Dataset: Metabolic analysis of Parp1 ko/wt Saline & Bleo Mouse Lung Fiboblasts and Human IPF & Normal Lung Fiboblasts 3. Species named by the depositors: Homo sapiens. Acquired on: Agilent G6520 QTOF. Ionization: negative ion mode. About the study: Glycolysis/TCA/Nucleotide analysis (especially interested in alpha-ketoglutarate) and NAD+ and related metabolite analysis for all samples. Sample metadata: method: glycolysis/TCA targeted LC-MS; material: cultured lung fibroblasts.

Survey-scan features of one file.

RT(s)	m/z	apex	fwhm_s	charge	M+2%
351	177.038	8.4e2	17	-	-
351	347.088	4.5e2	32	-	-
352	796.019	7.7e2	87	-	-
352	340.993	5.9e2	6	-	-
352	303.230	5.2e2	13	-	-
353	174.990	8.3e2	34	-	-
353	194.904	5.5e2	7	-	-
355	129.092	7.2e2	30	-	-
355	436.084	4.7e2	7	-	-
357	449.096	6.6e2	10	-	-
357	225.080	6.6e2	11	-	-
357	151.051	5.6e2	24	-	-
357	271.158	5.0e2	11	-	-
359	199.170	8.5e2	32	-	-
359	185.152	5.4e2	16	-	-
359	316.059	5.2e2	20	-	-
359	113.021	5.0e2	34	-	-
360	299.005	7.0e2	10	-	-
360	262.060	6.3e2	18	-	-
360	92.927	5.5e2	25	-	-
360	380.990	5.2e2	11	-	-
361	325.014	5.5e2	14	-	-
362	347.008	6.2e2	35	-	-
363	211.064	6.7e2	20	-	-
363	130.992	5.6e2	6	-	-
363	262.066	4.7e2	8	-	-
363	1015.981	4.7e2	9	-	-
366	269.246	8.6e2	55	-	-
366	142.021	7.9e2	13	-	-
366	150.934	6.7e2	22	-	-
367	209.069	7.3e2	5	-	-
367	897.019	6.9e2	55	-	-
367	311.171	5.2e2	16	-	-
369	130.088	8.6e2	13	-	-
370	177.041	7.3e2	16	-	-
370	197.805	5.0e2	6	-	-
370	1004.996	4.6e2	9	-	-
370	113.020	4.6e2	14	-	-
370	265.011	4.5e2	7	-	-
371	332.913	8.2e2	21	-	-
371	249.973	7.8e2	10	-	-
371	271.154	5.4e2	12	-	-
371	257.925	5.2e2	8	-	-
371	158.081	4.6e2	7	-	-
372	316.061	5.1e2	19	-	-
372	386.819	4.7e2	19	-	-
373	293.176	7.9e2	34	-	-
373	130.992	7.1e2	16	-	-
373	171.101	5.9e2	22	-	-
374	185.027	7.4e2	25	-	-
375	146.023	5.8e2	5	-	-
376	303.234	5.0e2	21	-	-
377	449.095	4.6e2	12	-	-
378	92.927	5.3e2	44	-	-
378	257.921	4.5e2	8	-	-
379	417.067	7.1e2	18	-	-
380	136.888	7.0e2	8	-	-
380	387.014	6.1e2	19	-	-
380	158.124	5.9e2	15	-	-
380	194.903	5.7e2	6	-	-
381	271.082	6.9e2	20	-	-
381	449.100	5.7e2	9	-	-
381	142.017	4.6e2	8	-	-
382	269.242	5.8e2	8	-	-
382	209.070	5.4e2	11	-	-
384	116.070	5.5e2	22	-	-
385	435.086	7.8e2	8	-	-
385	325.012	5.7e2	13	-	-
385	259.917	5.0e2	12	-	-
386	138.018	5.5e2	27	-	-
386	1034.985	5.4e2	15	-	-
387	332.913	5.9e2	16	-	-
387	303.230	5.6e2	11	-	-
388	331.918	4.6e2	33	-	-
389	276.928	4.8e2	17	-	-
390	593.976	7.7e2	32	-	-
390	279.233	6.6e2	12	-	-
390	271.158	6.5e2	31	-	-
390	866.997	4.5e2	14	-	-
391	130.087	6.9e2	20	-	-
391	329.091	5.1e2	13	-	-
393	262.062	7.8e2	18	-	-
393	481.968	7.3e2	13	-	-
393	142.022	5.3e2	13	-	-
393	960.971	4.9e2	21	-	-
393	1080.025	4.7e2	7	-	-
393	117.016	4.6e2	11	-	-
394	357.931	9.2e2	30	-	-
394	435.080	8.4e2	12	-	-
394	345.009	7.5e2	25	-	-
394	989.003	5.1e2	24	-	-
394	386.821	4.6e2	10	-	-
394	1043.047	4.4e2	43	-	-
395	305.022	9.5e2	6	-	-
396	978.977	1.0e3	33	-	-
396	181.002	8.4e2	21	-	-
396	608.098	6.1e2	10	-	-
396	828.988	5.8e2	51	-	-
396	1036.067	5.0e2	65	-	-
396	340.991	4.9e2	7	-	-
